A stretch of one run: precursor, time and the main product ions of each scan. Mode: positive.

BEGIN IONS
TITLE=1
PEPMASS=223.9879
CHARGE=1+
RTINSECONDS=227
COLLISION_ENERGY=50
79.264 999
122.281 985
END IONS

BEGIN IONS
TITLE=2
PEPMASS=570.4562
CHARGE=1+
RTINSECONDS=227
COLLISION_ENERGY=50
88.838 895
97.147 854
134.882 988
140.235 999
258.641 993
END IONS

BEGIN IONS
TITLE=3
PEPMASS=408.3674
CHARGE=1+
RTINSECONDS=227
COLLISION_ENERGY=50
76.022 948
77.193 999
122.302 913
139.502 942
165.185 850
END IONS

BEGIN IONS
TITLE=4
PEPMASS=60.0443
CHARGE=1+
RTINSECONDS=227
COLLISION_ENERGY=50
42.034 13
43.018 363
60.044 999
END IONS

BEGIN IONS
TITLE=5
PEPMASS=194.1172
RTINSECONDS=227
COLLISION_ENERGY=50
53.955 153
135.044 999
137.051 196
194.118 460
END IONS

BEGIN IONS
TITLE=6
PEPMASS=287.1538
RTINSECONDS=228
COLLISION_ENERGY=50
79.054 344
80.108 250
97.005 423
138.929 220
154.070 250
177.068 999
180.081 800
END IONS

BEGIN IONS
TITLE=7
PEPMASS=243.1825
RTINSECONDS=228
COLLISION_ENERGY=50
52.018 665
102.092 999
119.140 673
155.045 630
178.006 580
END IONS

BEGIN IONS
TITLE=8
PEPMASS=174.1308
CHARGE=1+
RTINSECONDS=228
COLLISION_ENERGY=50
77.971 681
79.993 686
160.191 717
174.130 999
END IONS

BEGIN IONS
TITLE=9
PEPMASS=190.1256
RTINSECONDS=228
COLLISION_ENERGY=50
52.190 991
64.935 999
103.080 911
END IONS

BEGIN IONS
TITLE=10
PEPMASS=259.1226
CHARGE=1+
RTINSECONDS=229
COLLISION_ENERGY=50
61.427 270
142.743 301
167.073 999
220.246 297
END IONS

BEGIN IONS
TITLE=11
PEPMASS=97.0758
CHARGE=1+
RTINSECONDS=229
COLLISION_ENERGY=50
63.982 95
97.076 999
END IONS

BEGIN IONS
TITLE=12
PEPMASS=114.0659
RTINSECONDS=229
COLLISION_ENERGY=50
44.049 999
114.066 988
END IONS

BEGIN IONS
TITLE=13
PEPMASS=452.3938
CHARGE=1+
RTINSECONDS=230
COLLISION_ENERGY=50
89.060 999
94.852 558
98.442 528
122.489 526
127.515 521
END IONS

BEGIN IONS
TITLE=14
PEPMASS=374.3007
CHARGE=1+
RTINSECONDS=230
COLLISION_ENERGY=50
56.000 758
56.634 999
77.415 800
106.688 893
255.190 914
257.416 888
272.558 757
END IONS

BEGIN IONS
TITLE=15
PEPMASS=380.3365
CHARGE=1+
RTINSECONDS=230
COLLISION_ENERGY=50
67.196 845
70.505 885
72.228 999
151.753 869
201.615 869
END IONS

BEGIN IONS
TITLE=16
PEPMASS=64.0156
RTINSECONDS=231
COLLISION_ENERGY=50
47.313 999
59.706 918
END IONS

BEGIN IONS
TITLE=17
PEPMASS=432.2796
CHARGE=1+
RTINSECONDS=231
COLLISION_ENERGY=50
56.888 808
71.095 818
164.006 861
287.950 999
END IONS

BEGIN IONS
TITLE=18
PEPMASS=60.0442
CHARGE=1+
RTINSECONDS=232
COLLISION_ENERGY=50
42.034 13
43.018 367
60.044 999
END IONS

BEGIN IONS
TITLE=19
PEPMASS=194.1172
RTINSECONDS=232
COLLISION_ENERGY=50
45.926 214
107.049 372
135.044 999
194.118 745
END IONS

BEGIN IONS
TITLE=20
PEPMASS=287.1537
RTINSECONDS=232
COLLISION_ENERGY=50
97.005 505
116.142 208
177.067 454
180.080 999
181.089 321
END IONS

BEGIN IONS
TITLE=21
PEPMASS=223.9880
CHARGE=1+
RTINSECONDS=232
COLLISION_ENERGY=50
55.106 789
81.178 833
85.311 893
88.346 999
94.387 784
132.845 858
192.937 718
END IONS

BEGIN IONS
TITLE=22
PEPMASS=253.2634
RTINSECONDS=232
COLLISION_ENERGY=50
117.328 228
162.043 222
224.494 246
253.264 999
END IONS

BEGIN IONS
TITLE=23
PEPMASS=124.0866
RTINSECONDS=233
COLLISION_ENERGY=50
103.898 754
124.087 999
END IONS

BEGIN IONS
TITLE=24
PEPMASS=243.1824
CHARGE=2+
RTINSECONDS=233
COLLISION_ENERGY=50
62.291 287
76.320 337
102.091 999
104.274 334
347.603 372
END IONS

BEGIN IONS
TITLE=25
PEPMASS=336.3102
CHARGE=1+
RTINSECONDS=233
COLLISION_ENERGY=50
80.173 947
96.984 999
END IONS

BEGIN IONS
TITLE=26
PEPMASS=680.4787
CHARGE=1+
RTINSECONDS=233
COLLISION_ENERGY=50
179.005 881
408.810 999
482.448 999
END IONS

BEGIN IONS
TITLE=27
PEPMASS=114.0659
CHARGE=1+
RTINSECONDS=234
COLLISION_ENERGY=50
44.049 730
45.009 171
114.066 999
END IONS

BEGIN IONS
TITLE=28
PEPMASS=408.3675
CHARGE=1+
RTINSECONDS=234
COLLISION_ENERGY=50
54.649 951
63.510 950
81.183 999
102.456 927
349.671 948
368.744 977
END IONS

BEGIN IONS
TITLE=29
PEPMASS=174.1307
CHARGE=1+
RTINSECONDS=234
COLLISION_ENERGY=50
54.436 999
85.697 824
97.359 953
174.131 927
END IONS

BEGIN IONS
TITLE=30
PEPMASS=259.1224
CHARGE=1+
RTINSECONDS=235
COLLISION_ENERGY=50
98.853 485
167.073 999
202.980 449
232.131 400
END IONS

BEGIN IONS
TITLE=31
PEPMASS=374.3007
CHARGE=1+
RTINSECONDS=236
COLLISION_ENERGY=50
56.579 971
62.297 924
83.573 872
85.955 823
94.656 926
172.317 863
229.129 999
358.868 879
END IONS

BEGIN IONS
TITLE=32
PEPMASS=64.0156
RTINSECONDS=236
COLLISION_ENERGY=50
40.165 965
40.445 971
48.423 999
51.054 982
52.687 996
END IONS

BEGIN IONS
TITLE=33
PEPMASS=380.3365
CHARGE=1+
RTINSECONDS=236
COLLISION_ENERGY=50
62.795 919
64.354 921
94.208 904
241.222 999
279.715 947
333.609 874
364.654 941
END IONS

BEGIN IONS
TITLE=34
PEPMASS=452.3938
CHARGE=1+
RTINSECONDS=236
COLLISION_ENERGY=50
89.060 999
130.159 524
134.675 491
227.070 521
236.667 488
373.591 510
END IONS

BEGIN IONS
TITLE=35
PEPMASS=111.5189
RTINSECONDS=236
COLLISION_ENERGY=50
42.034 283
49.000 144
70.065 999
100.011 264
END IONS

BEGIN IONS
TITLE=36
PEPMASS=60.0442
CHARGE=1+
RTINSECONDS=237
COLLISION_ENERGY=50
42.034 13
43.018 352
60.044 999
END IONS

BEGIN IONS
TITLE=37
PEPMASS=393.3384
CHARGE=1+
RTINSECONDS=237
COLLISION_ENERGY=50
53.840 135
60.739 134
75.120 152
83.659 125
251.167 226
322.252 999
END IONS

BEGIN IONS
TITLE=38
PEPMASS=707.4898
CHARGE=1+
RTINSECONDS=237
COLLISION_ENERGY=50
78.002 999
89.011 919
210.753 924
239.042 978
END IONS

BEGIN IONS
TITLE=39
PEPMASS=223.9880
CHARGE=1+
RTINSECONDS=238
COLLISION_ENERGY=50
91.553 965
101.253 999
END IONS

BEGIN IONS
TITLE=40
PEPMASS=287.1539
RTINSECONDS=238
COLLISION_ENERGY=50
55.926 230
77.010 224
86.887 241
99.081 249
104.892 194
177.068 660
180.082 999
183.966 224
230.884 242
END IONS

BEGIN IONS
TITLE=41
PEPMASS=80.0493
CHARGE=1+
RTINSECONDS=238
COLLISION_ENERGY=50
74.633 214
80.049 999
END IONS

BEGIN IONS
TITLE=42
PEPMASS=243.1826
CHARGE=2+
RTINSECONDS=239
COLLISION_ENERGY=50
82.785 422
102.091 999
110.216 353
185.961 442
342.699 494
END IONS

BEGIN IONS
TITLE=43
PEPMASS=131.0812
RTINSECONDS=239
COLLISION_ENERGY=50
55.303 999
END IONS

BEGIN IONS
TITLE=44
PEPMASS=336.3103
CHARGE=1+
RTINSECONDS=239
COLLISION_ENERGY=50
89.030 779
136.344 841
152.939 731
181.272 999
183.420 803
197.467 761
331.453 747
END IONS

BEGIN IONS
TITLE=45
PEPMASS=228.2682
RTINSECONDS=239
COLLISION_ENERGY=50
67.054 407
228.269 999
END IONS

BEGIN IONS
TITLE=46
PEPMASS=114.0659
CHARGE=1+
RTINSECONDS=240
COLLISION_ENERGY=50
44.050 776
66.089 165
107.925 168
114.066 999
END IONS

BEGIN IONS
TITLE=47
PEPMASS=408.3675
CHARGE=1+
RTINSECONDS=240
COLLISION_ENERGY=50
52.003 835
59.431 999
70.267 906
93.757 958
143.415 881
148.596 776
END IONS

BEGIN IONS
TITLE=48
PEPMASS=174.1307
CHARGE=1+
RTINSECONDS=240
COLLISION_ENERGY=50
47.622 667
68.530 762
76.661 644
138.544 708
139.627 639
157.438 782
174.130 999
END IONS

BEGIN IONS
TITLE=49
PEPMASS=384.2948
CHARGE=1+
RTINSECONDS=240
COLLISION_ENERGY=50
69.205 803
117.320 924
135.123 815
199.604 870
203.050 999
END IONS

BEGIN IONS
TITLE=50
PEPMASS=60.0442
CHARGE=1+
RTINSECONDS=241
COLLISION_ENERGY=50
42.034 12
43.018 346
60.044 999
END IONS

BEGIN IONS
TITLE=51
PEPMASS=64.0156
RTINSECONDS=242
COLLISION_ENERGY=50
40.263 887
40.409 944
40.924 891
41.783 973
41.913 904
46.398 970
47.270 922
47.406 866
47.949 919
49.926 920
53.319 897
54.683 900
56.576 999
60.124 953
END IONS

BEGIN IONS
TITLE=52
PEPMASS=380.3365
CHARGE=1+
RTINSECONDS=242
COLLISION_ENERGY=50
66.117 952
191.165 999
198.242 995
END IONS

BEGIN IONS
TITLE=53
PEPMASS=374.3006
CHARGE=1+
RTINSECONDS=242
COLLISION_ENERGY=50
72.969 972
92.290 987
120.671 999
130.745 920
158.927 939
END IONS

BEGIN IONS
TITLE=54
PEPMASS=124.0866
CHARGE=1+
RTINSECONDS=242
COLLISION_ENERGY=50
42.034 524
45.975 499
48.026 512
124.086 999
END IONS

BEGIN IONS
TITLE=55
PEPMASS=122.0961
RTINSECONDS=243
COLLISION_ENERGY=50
122.071 273
122.096 999
END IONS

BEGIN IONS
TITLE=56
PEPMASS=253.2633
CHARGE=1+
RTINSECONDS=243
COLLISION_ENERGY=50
122.360 274
253.263 999
END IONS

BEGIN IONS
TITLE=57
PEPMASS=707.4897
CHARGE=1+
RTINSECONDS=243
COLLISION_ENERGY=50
129.060 892
142.050 911
212.180 999
END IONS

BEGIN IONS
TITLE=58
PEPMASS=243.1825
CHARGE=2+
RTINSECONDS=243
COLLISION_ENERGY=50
54.595 350
72.163 288
95.700 284
102.091 999
107.992 341
130.694 307
172.251 297
223.131 266
276.302 288
END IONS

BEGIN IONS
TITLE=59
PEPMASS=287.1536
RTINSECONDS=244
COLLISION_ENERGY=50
72.015 216
97.005 387
177.067 773
180.081 999
END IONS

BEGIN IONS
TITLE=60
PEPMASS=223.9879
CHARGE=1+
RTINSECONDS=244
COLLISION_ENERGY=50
73.420 919
79.048 829
103.484 907
150.986 967
155.692 930
186.468 999
END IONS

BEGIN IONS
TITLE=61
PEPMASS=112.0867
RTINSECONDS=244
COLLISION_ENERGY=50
51.816 411
66.695 464
101.562 467
112.087 999
END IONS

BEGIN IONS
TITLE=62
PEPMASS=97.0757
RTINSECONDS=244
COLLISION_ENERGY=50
49.364 93
97.076 999
END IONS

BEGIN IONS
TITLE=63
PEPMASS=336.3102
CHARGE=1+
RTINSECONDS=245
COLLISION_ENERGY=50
53.590 883
86.981 932
88.277 805
90.433 999
92.886 863
125.561 797
133.263 793
135.640 909
202.201 804
207.389 845
END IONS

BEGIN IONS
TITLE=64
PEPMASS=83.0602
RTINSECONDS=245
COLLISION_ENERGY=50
42.034 999
83.060 210
END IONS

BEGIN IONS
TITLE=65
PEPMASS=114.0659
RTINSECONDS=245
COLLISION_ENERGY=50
44.049 561
114.066 999
END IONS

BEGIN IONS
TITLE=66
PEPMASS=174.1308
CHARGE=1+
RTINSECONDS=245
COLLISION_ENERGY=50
57.900 787
92.267 733
95.886 808
124.237 745
130.839 868
135.380 999
END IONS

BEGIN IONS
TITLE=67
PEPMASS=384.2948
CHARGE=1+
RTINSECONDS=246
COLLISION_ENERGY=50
53.893 873
59.049 999
82.383 838
110.618 893
116.314 759
330.939 999
END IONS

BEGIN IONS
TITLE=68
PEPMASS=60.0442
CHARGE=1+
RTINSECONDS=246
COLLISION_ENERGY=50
42.034 12
43.018 342
60.044 999
END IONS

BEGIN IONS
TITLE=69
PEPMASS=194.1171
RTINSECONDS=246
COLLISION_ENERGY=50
58.065 287
135.044 999
146.077 243
194.119 726
END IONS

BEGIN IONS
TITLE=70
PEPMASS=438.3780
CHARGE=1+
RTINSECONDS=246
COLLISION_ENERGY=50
59.930 593
89.060 999
89.621 477
94.661 655
96.314 535
133.085 618
222.540 519
END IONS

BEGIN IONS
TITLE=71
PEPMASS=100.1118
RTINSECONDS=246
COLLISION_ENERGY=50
83.085 596
100.112 999
END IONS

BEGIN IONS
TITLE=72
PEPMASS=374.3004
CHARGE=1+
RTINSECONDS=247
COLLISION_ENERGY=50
57.009 859
82.489 807
98.281 841
104.285 845
123.512 859
178.590 755
345.997 999
END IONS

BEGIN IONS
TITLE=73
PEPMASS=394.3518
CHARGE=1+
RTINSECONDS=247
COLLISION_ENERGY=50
54.261 853
109.981 832
134.097 923
154.231 734
168.286 777
323.259 999
END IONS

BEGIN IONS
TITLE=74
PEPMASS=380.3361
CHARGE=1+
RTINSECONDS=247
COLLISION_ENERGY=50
53.480 999
61.274 904
END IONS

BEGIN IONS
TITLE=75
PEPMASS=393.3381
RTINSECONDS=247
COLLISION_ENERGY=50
251.165 175
322.253 999
360.952 148
380.788 146
END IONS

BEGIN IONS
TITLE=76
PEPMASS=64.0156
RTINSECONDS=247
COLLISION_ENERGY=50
53.259 956
61.010 999
END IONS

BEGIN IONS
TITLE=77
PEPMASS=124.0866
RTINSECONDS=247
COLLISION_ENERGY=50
54.922 538
124.087 999
END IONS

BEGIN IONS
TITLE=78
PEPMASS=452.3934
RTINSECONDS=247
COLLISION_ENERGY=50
159.877 832
253.014 999
372.298 700
409.176 763
END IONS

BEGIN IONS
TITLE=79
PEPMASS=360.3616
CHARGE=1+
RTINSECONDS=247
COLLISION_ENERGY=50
91.055 999
192.783 321
268.300 286
360.360 526
END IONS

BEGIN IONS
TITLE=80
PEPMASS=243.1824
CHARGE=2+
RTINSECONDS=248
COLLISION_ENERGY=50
58.714 395
72.064 398
102.092 999
139.689 389
153.584 400
165.755 456
206.492 381
273.230 390
301.841 503
END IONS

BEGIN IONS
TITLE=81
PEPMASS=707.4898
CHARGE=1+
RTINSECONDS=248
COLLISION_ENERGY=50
474.331 830
573.265 723
574.434 782
588.794 999
END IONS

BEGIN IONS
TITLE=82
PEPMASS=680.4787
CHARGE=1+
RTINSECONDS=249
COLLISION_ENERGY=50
194.793 999
386.750 955
END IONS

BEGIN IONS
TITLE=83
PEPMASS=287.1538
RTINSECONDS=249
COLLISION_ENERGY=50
50.969 192
81.070 248
97.005 318
130.071 207
177.067 619
180.080 999
181.090 232
END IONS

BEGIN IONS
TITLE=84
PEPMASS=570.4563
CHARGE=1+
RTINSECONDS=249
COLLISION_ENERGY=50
62.937 739
78.005 692
89.060 999
90.099 779
269.768 778
END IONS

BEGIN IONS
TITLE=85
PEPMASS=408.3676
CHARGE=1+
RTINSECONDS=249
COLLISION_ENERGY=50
50.891 899
78.199 999
128.649 803
154.697 743
158.575 808
213.481 781
362.897 908
END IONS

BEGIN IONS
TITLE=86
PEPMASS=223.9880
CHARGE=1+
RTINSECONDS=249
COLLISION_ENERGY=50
66.961 999
202.308 933
208.793 939
END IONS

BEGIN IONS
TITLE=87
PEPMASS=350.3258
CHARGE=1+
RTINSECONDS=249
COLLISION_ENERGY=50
59.214 819
83.475 999
91.003 992
105.319 811
112.249 875
126.443 884
159.875 893
223.897 811
END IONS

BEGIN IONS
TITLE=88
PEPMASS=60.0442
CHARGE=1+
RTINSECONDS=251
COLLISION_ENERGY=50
42.034 14
43.018 362
60.044 999
END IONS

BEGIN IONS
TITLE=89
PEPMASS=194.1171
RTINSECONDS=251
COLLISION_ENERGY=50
58.065 511
70.084 264
121.091 240
135.044 999
194.117 337
END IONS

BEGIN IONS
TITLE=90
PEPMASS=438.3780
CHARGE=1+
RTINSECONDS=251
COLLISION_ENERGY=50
100.729 999
153.914 894
158.626 925
205.644 953
END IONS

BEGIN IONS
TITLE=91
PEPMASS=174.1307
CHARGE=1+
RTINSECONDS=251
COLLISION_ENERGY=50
45.891 699
47.930 665
69.295 627
69.674 613
72.486 674
85.300 594
174.130 999
END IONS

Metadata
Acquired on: Thermo Orbitrap Exploris 240
Run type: blank
Project: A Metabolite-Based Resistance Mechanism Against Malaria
